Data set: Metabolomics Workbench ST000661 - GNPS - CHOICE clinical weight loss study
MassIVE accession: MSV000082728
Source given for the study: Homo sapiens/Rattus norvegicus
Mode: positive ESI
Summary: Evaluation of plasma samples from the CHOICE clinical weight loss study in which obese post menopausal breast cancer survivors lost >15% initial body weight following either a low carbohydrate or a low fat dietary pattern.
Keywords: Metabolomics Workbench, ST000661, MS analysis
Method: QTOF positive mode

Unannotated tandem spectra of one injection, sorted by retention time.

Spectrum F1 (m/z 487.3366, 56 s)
Peak m/z, Rel. Int. %
195.0365, 2
324.9193, 11
427.0114, 37
487.3387, 100

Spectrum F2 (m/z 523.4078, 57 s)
Peak m/z, Rel. Int. %
129.0636, 3
195.0335, 8
260.9906, 12
261.9986, 6
337.0251, 4
355.2161, 6
365.1292, 4
393.0713, 10
394.0927, 20
445.1775, 3
449.1472, 20
449.1798, 3
450.1534, 100
463.0639, 5
463.1899, 6
467.1831, 5
479.1419, 7
506.2081, 17

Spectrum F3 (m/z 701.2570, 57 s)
Peak m/z, Rel. Int. %
116.9680, 6
134.9795, 1
152.9875, 2
195.0353, 62
395.1067, 1
433.1582, 1
451.1677, 8
581.2424, 2
645.1979, 12
701.2568, 100

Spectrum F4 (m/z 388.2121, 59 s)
Peak m/z, Rel. Int. %
116.9695, 2
175.0168, 33
175.0360, 7
194.0540, 5
195.0365, 23
196.0427, 14
198.0317, 6
229.0635, 15
231.0704, 3
231.0812, 6
267.0024, 6
315.1375, 67
371.1989, 100
388.2126, 56

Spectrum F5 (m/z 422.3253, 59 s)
Peak m/z, Rel. Int. %
60.0861, 1
85.0304, 4
109.1029, 1
121.1062, 1
175.0175, 10
195.0391, 1
227.0428, 4
229.1372, 2
293.0356, 16
327.0414, 4
349.0989, 60
387.2775, 2
405.1605, 64
405.1929, 2
405.2377, 3
422.3285, 100

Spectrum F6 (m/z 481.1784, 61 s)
Peak m/z, Rel. Int. %
83.0508, 3
165.0345, 19
175.0136, 5
181.0238, 4
195.0416, 22
195.0520, 6
213.0465, 4
313.1145, 7
369.0539, 11
425.1121, 75
481.1761, 100

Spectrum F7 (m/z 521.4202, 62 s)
Peak m/z, Rel. Int. %
107.0869, 4
195.0363, 9
217.0928, 5
322.0130, 5
347.3040, 4
373.2689, 4
377.0900, 2
448.1802, 15
485.4056, 4
503.1727, 18
503.4069, 2
504.2354, 100
521.4194, 52

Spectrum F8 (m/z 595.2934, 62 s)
Peak m/z, Rel. Int. %
59.0632, 8
59.0725, 2
377.1051, 7
401.1937, 69
471.8749, 6
595.2888, 100

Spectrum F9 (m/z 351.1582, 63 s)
Peak m/z, Rel. Int. %
133.0310, 14
193.0647, 72
195.0365, 13
202.0726, 2
203.0781, 8
208.9835, 7
218.0659, 2
221.0984, 7
231.0827, 12
233.0592, 18
259.0737, 22
277.0847, 100
277.1100, 6
295.0992, 14
351.1570, 16

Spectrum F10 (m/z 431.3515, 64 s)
Peak m/z, Rel. Int. %
116.9685, 27
134.9797, 4
195.0359, 69
237.0833, 100
237.1193, 1
310.9968, 1
311.2008, 1
358.2850, 1
371.2077, 4
385.3127, 1
387.2576, 2
413.3174, 1
413.3356, 1
413.3762, 2
431.3464, 6

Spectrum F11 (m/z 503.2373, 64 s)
Peak m/z, Rel. Int. %
59.0647, 16
59.0765, 4
116.9689, 9
195.0365, 50
217.0961, 16
253.0888, 7
309.0483, 16
383.9654, 9
398.9521, 5
447.1614, 21
476.0749, 5
503.2330, 100

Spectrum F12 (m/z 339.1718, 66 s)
Peak m/z, Rel. Int. %
57.0749, 11
91.0555, 8
98.9815, 6
129.0681, 21
158.9955, 16
195.0385, 4
214.9494, 8
227.0442, 76
256.9635, 61
257.2213, 9
283.1091, 88
339.1753, 100

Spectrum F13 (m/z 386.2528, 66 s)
Peak m/z, Rel. Int. %
85.0308, 48
165.0907, 99
179.1076, 30
221.1629, 22
223.1034, 22
225.1154, 34
241.1004, 23
253.1102, 12
265.1465, 12
281.1714, 100
281.1874, 100
309.1696, 46
313.1169, 40
313.1244, 40
323.1967, 40
351.2140, 84
386.2538, 81

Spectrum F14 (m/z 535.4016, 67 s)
Peak m/z, Rel. Int. %
195.0345, 31
195.0474, 4
431.1339, 7
499.2291, 7
499.3757, 29
535.3959, 100

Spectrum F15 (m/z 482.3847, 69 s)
Peak m/z, Rel. Int. %
86.0988, 3
86.1145, 3
124.9999, 6
184.0726, 100
279.2323, 2
288.2555, 8
315.2287, 4
401.3334, 2
401.3503, 7
411.3193, 2
411.3268, 4
419.3622, 5
429.3398, 8
447.3462, 12
464.3079, 7
464.3281, 3
465.3553, 13
482.3813, 7

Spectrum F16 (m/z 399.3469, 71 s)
Peak m/z, Rel. Int. %
57.0710, 4
57.0746, 9
59.0645, 5
85.0304, 28
86.0348, 3
101.0953, 12
107.0856, 3
124.9987, 4
143.0133, 8
199.0722, 48
199.0944, 7
219.2108, 4
227.0564, 2
232.9914, 4
279.0103, 4
299.1631, 100
339.1883, 4
340.2592, 6

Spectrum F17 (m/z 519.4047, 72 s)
Peak m/z, Rel. Int. %
184.0714, 74
195.0334, 17
337.0251, 66
449.1552, 38
483.3861, 40
501.3171, 40
501.3898, 13
519.4000, 100
519.4111, 41

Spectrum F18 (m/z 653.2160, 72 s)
Peak m/z, Rel. Int. %
59.0647, 15
59.0719, 17
184.0695, 6
593.1429, 6
653.2211, 100

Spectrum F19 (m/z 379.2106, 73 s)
Peak m/z, Rel. Int. %
57.0733, 2
71.0887, 13
113.1308, 14
149.0253, 100
154.9337, 3
172.9401, 6
195.0354, 12
214.9499, 3
214.9586, 10
256.9790, 14
343.2741, 12
379.2050, 13

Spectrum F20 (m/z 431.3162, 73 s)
Peak m/z, Rel. Int. %
116.9666, 25
134.9782, 5
152.9882, 3
177.0246, 1
195.0352, 68
237.0829, 100
271.2088, 2
285.2511, 3
413.3113, 3
431.3135, 5

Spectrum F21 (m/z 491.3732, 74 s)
Peak m/z, Rel. Int. %
116.9678, 3
184.0728, 16
195.0381, 22
437.3445, 18
473.3501, 19
473.3677, 19
491.3681, 100

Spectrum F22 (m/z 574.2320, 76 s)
Peak m/z, Rel. Int. %
83.0510, 6
135.0144, 2
150.0281, 5
159.0248, 6
176.0113, 8
176.0278, 7
184.0755, 3
204.0406, 25
211.0494, 2
274.0904, 4
322.1046, 3
323.1980, 2
338.0570, 1
368.0697, 19
574.2343, 100

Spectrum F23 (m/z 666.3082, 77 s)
Peak m/z, Rel. Int. %
104.1085, 4
184.0669, 1
319.1910, 6
367.1999, 21
503.1923, 2
547.2157, 6
550.2550, 13
550.2855, 2
586.7877, 2
606.2886, 33
606.3088, 15
666.3024, 100

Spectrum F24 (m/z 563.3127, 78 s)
Peak m/z, Rel. Int. %
104.1079, 25
181.0260, 2
184.0706, 3
195.0387, 11
369.0363, 15
371.0578, 4
423.1632, 2
479.1866, 25
502.3319, 2
503.2097, 7
526.2863, 8
526.3251, 4
533.7783, 11
563.3159, 100

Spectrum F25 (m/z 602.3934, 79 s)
Peak m/z, Rel. Int. %
86.1009, 1
104.1083, 6
184.0734, 14
486.2866, 1
526.3326, 8
542.2847, 2
542.3278, 2
544.3411, 100

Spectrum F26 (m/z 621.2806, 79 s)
Peak m/z, Rel. Int. %
104.1091, 5
427.0131, 37
559.2961, 10
621.2803, 100

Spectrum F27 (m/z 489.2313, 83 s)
Peak m/z, Rel. Int. %
59.0641, 100
59.0864, 3
116.9725, 13
195.0360, 31
237.0827, 34
294.9938, 11
295.1477, 15
384.9914, 9
429.0107, 39
445.2847, 9

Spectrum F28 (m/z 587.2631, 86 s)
Peak m/z, Rel. Int. %
116.9690, 2
195.0381, 17
215.1422, 2
393.0352, 9
462.1378, 3
542.2065, 100
543.1647, 5
587.2603, 90

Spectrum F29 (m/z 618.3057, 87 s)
Peak m/z, Rel. Int. %
104.1085, 5
281.0053, 1
282.0363, 1
319.1935, 5
319.2130, 2
337.2032, 1
439.1924, 1
443.1906, 3
455.1863, 3
455.2076, 3
487.1611, 21
499.2064, 2
502.2279, 1
502.2568, 5
558.2016, 2
558.2903, 16
577.3685, 1
618.3060, 100

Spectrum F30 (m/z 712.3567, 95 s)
Peak m/z, Rel. Int. %
104.1097, 2
459.2475, 21
518.3228, 100
589.1839, 3
652.2559, 2
712.3500, 14

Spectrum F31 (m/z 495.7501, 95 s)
Peak m/z, Rel. Int. %
184.0735, 100
258.1115, 5
313.2755, 19
389.3708, 10
441.3698, 3
478.3362, 76

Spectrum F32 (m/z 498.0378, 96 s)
Peak m/z, Rel. Int. %
86.0983, 5
104.1082, 22
105.1099, 5
125.0010, 14
166.0626, 5
184.0740, 100
185.0767, 27
258.1118, 3
313.2736, 3
314.2743, 7
479.3347, 39
480.3332, 4
495.7705, 6
496.3356, 2

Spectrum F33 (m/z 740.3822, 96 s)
Peak m/z, Rel. Int. %
104.1068, 2
184.0716, 13
528.3359, 1
528.3469, 8
546.3560, 100
740.3807, 14

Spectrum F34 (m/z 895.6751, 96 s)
Peak m/z, Rel. Int. %
341.2719, 1
399.0993, 1
400.3427, 54
400.3745, 1
496.3436, 3
518.3308, 1
895.6792, 100

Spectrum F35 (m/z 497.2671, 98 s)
Peak m/z, Rel. Int. %
86.0982, 6
87.1012, 2
104.1080, 21
105.1116, 7
124.9999, 9
166.0619, 2
184.0737, 100
185.0767, 30
258.1115, 2
259.1127, 1
314.2785, 6
420.2626, 3
478.3309, 2
479.3337, 41

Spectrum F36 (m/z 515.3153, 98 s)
Peak m/z, Rel. Int. %
86.0992, 2
104.1076, 12
162.9480, 3
184.0725, 3
240.1020, 2
260.9209, 1
295.1964, 1
313.2760, 5
316.9563, 2
419.1863, 2
431.1898, 4
475.2152, 1
476.7653, 2
478.2620, 2
478.3302, 13
485.7822, 4
513.6871, 2
515.3159, 100

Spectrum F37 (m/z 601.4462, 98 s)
Peak m/z, Rel. Int. %
104.1095, 15
105.1107, 6
105.1187, 2
177.1150, 2
460.2508, 6
519.3227, 13
601.4484, 100

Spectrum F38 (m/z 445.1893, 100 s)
Peak m/z, Rel. Int. %
215.1443, 13
223.0520, 32
297.1237, 12
335.1705, 8
389.1339, 100
445.1910, 95

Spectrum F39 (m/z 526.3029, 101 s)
Peak m/z, Rel. Int. %
104.1110, 18
186.0821, 9
203.0096, 15
238.8795, 10
263.1272, 10
313.2715, 8
466.1391, 14
485.3121, 5
526.3058, 100

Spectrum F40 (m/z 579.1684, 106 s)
Peak m/z, Rel. Int. %
75.0033, 1
83.0512, 2
117.0105, 14
147.0203, 2
271.2072, 3
279.1147, 11
335.1771, 1
400.2072, 2
411.0455, 1
433.1557, 6
433.1763, 3
451.7506, 8
483.8819, 1
522.3463, 1
523.1058, 2
549.1553, 50
577.3690, 1
579.1700, 100

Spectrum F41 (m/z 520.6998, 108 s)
Peak m/z, Rel. Int. %
104.1065, 12
184.0730, 92
461.2459, 13
502.3426, 40
502.4043, 100

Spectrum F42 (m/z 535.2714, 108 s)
Peak m/z, Rel. Int. %
59.0640, 24
104.1065, 6
125.0010, 17
166.0563, 2
184.0744, 100
195.0472, 3
232.9825, 9
339.2930, 2
475.2070, 16
504.3420, 11
535.2654, 86

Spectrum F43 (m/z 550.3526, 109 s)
Peak m/z, Rel. Int. %
59.0634, 18
60.0649, 1
60.0682, 8
86.0997, 6
125.0020, 3
183.0407, 5
184.0723, 89
229.0056, 8
435.1650, 10
436.1666, 2
491.2207, 13
550.3477, 100

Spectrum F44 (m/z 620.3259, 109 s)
Peak m/z, Rel. Int. %
86.0990, 1
104.1066, 5
162.9441, 2
184.0747, 7
236.9841, 2
321.2099, 4
445.2052, 4
457.2034, 7
475.2270, 1
501.2268, 2
504.2753, 11
504.3054, 1
560.2978, 10
560.3406, 1
620.3241, 100

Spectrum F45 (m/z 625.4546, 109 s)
Peak m/z, Rel. Int. %
104.1072, 20
184.0694, 6
185.0727, 1
195.0391, 6
217.0162, 1
237.0826, 6
344.1941, 1
371.0657, 1
431.1047, 4
431.3133, 2
487.2177, 2
528.3192, 4
528.3396, 1
544.3401, 1
625.4545, 100

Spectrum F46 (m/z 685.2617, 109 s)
Peak m/z, Rel. Int. %
116.9684, 12
195.0352, 100
435.1670, 1
457.1455, 1
491.3694, 5
629.2016, 7
685.2598, 64

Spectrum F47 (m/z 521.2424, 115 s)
Peak m/z, Rel. Int. %
147.0200, 8
184.0722, 16
195.0435, 19
213.0495, 42
259.0151, 51
319.1921, 6
327.1854, 6
391.3560, 7
401.2027, 15
409.1220, 8
427.0062, 21
461.1999, 11
462.9820, 7
465.1804, 100
465.2308, 9
477.2234, 9
504.3419, 19
521.2448, 30

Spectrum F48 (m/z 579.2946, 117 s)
Peak m/z, Rel. Int. %
59.0624, 20
59.0701, 3
217.0232, 3
391.0139, 27
519.2374, 14
579.2925, 100

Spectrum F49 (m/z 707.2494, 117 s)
Peak m/z, Rel. Int. %
217.0178, 10
232.9819, 2
324.9079, 8
366.9529, 2
426.2575, 2
427.0115, 42
427.0393, 4
427.1389, 1
445.0288, 7
457.1526, 100
512.3480, 2
513.2116, 47
513.2584, 4
513.3830, 2
688.4481, 2
707.2488, 74

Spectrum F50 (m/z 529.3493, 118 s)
Peak m/z, Rel. Int. %
57.0750, 7
104.1082, 66
181.0246, 8
240.0993, 9
296.0551, 8
309.2097, 19
327.2880, 37
389.1938, 7
433.2030, 12
433.2618, 15
445.2008, 33
473.1238, 22
492.2800, 31
492.3451, 100
492.3722, 13
499.7944, 40
499.8489, 8
527.6503, 15

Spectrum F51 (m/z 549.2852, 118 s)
Peak m/z, Rel. Int. %
59.0638, 22
104.1068, 3
125.0104, 1
162.9548, 2
183.0446, 1
184.0743, 7
185.0752, 2
229.0007, 1
435.1642, 4
489.2351, 1
489.2563, 2
490.2421, 10
531.3600, 3
547.5874, 8
549.2894, 100

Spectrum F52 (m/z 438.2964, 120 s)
Peak m/z, Rel. Int. %
155.0129, 1
229.0003, 1
266.2841, 34
284.2914, 16
284.3117, 2
319.1959, 4
364.2546, 2
364.2680, 1
375.3257, 3
420.2819, 12
438.2974, 100

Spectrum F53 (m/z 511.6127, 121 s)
Peak m/z, Rel. Int. %
86.0986, 5
104.1082, 23
105.1114, 7
125.0000, 8
166.0625, 2
184.0735, 100
185.0766, 29
258.1098, 2
327.2892, 2
328.2949, 6
434.2752, 2
493.3495, 46
509.7432, 5

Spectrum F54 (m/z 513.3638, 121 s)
Peak m/z, Rel. Int. %
104.1106, 7
125.0016, 5
166.0650, 2
184.0736, 22
185.0741, 14
186.0798, 10
187.0808, 3
232.9834, 10
250.9919, 6
259.1138, 3
319.1973, 14
327.2885, 4
328.2858, 2
457.1514, 39
457.1776, 3
495.3503, 8
511.7671, 2
513.3646, 100

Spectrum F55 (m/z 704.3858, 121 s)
Peak m/z, Rel. Int. %
104.1088, 2
184.0726, 11
473.2564, 1
492.3443, 6
510.3095, 1
510.3559, 100
704.3862, 15

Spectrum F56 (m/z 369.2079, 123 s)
Peak m/z, Rel. Int. %
110.9779, 2
116.9671, 3
181.0489, 1
193.0206, 3
193.0530, 1
195.0367, 4
233.0841, 2
259.0992, 1
313.1214, 2
326.9922, 1
327.9858, 2
369.2106, 100

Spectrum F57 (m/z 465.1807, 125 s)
Peak m/z, Rel. Int. %
83.0512, 4
112.9998, 4
113.0089, 2
117.0109, 5
147.0212, 9
165.0323, 6
195.0399, 14
213.0529, 46
223.0614, 5
229.0029, 4
259.0127, 59
281.0514, 2
299.0831, 2
341.0632, 2
409.1089, 6
409.1255, 2
447.1660, 2
465.1799, 100

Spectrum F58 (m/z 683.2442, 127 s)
Peak m/z, Rel. Int. %
116.9687, 10
134.9800, 2
152.9888, 1
195.0362, 100
683.2461, 64

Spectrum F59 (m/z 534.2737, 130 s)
Peak m/z, Rel. Int. %
147.0197, 2
147.1162, 2
244.9966, 6
321.0317, 8
335.1776, 1
377.0925, 19
433.1550, 100
478.2103, 3
489.2167, 7
534.2764, 49

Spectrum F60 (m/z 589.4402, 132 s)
Peak m/z, Rel. Int. %
101.0738, 4
195.0363, 2
201.0437, 13
309.2045, 3
339.2495, 3
395.0724, 25
395.1041, 4
395.2840, 2
433.1604, 3
469.1707, 5
507.1997, 7
529.1869, 2
529.2564, 3
529.3149, 10
548.2626, 2
571.2257, 3
571.4374, 2
589.4432, 100

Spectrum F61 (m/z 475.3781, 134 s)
Peak m/z, Rel. Int. %
195.0324, 4
295.1939, 100
313.2061, 14
355.2152, 27
355.2509, 5
355.2753, 2
373.2233, 1
387.1844, 3
415.1437, 2
415.1682, 1
415.2307, 6
431.3173, 4
457.1735, 4
475.3715, 16

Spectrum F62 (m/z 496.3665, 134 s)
Peak m/z, Rel. Int. %
104.1077, 30
124.9997, 4
184.0737, 100
195.0347, 6
217.0182, 15
218.0255, 11
239.0016, 34
240.0055, 14
258.1102, 3
302.2140, 3
313.2718, 3
347.1239, 4
395.2405, 4
411.1740, 22
455.1851, 29
473.1881, 4
478.3264, 28
494.7998, 6

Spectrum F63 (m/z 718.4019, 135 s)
Peak m/z, Rel. Int. %
184.0730, 26
461.9635, 2
506.3683, 2
522.7168, 1
524.3710, 100
617.2676, 2
658.2071, 4
658.3392, 2
658.3694, 6
658.4044, 4
659.3656, 3
677.3729, 15
718.4008, 11

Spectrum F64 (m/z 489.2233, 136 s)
Peak m/z, Rel. Int. %
146.8726, 2
148.8911, 8
232.9810, 53
234.9850, 3
250.9856, 4
252.9476, 3
294.9953, 36
295.0170, 7
326.9073, 4
387.1223, 7
429.1329, 5
433.1602, 5
489.2229, 100

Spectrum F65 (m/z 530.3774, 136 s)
Peak m/z, Rel. Int. %
146.8746, 1
148.8907, 4
190.9342, 1
232.9821, 29
250.9953, 4
251.0129, 1
295.1960, 2
341.3066, 2
347.3125, 2
429.1373, 2
471.2930, 16
489.2228, 100
489.3204, 2
507.2394, 3
530.3746, 31

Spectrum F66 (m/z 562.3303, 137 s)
Peak m/z, Rel. Int. %
162.9529, 6
217.0267, 6
232.9848, 1
306.0123, 4
341.3159, 9
503.2537, 15
503.2826, 1
521.2551, 3
562.3273, 100

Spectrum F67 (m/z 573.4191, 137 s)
Peak m/z, Rel. Int. %
116.9656, 4
195.0346, 8
414.7442, 2
453.1849, 35
471.1944, 9
513.1906, 4
513.2236, 3
513.3209, 8
513.3467, 1
555.4492, 1
573.4151, 100

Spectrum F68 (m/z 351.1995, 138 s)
Peak m/z, Rel. Int. %
146.8734, 6
148.8915, 22
232.9789, 28
293.0022, 54
308.1502, 8
310.1684, 100
314.9712, 16
328.1846, 58

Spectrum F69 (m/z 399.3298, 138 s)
Peak m/z, Rel. Int. %
59.0612, 7
195.0356, 26
279.2118, 56
279.2254, 50
280.2232, 100
295.1915, 32
297.2077, 8
298.1986, 63
299.1857, 24
321.2344, 25
339.0874, 25
339.2483, 51
339.2641, 25
357.2633, 26
381.2341, 45
381.2975, 36

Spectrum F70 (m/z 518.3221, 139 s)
Peak m/z, Rel. Int. %
146.9802, 6
377.0920, 9
433.1559, 19
458.1753, 5
501.2259, 31
518.3214, 100

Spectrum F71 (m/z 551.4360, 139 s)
Peak m/z, Rel. Int. %
146.9794, 2
181.0232, 6
184.0750, 13
185.0844, 2
232.9826, 4
295.1953, 70
313.2037, 13
491.2104, 6
491.2265, 9
515.4327, 3
533.3796, 34
533.4381, 3
551.4378, 100

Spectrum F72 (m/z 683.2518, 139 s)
Peak m/z, Rel. Int. %
104.1047, 5
195.0435, 6
232.9823, 12
324.9171, 10
342.9108, 4
366.9614, 6
426.7649, 2
427.0108, 100
427.0338, 12
445.0254, 6
503.2843, 4
525.3032, 3
554.3361, 8
554.3463, 7
554.8441, 36
563.3235, 1
683.2544, 87

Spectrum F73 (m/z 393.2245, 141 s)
Peak m/z, Rel. Int. %
57.0747, 4
59.0616, 3
71.0892, 12
113.1344, 9
115.0762, 10
149.0229, 100
149.0446, 6
167.0351, 4
195.0363, 36
199.1010, 4
217.0154, 2
232.9827, 14
261.1433, 4
310.1790, 32
311.1787, 12
318.2127, 2
376.2639, 16
393.2242, 50

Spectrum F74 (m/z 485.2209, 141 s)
Peak m/z, Rel. Int. %
147.0221, 14
223.0495, 43
271.2243, 4
279.1273, 8
427.0185, 39
429.1566, 28
429.1712, 47
483.6815, 15
485.2193, 100
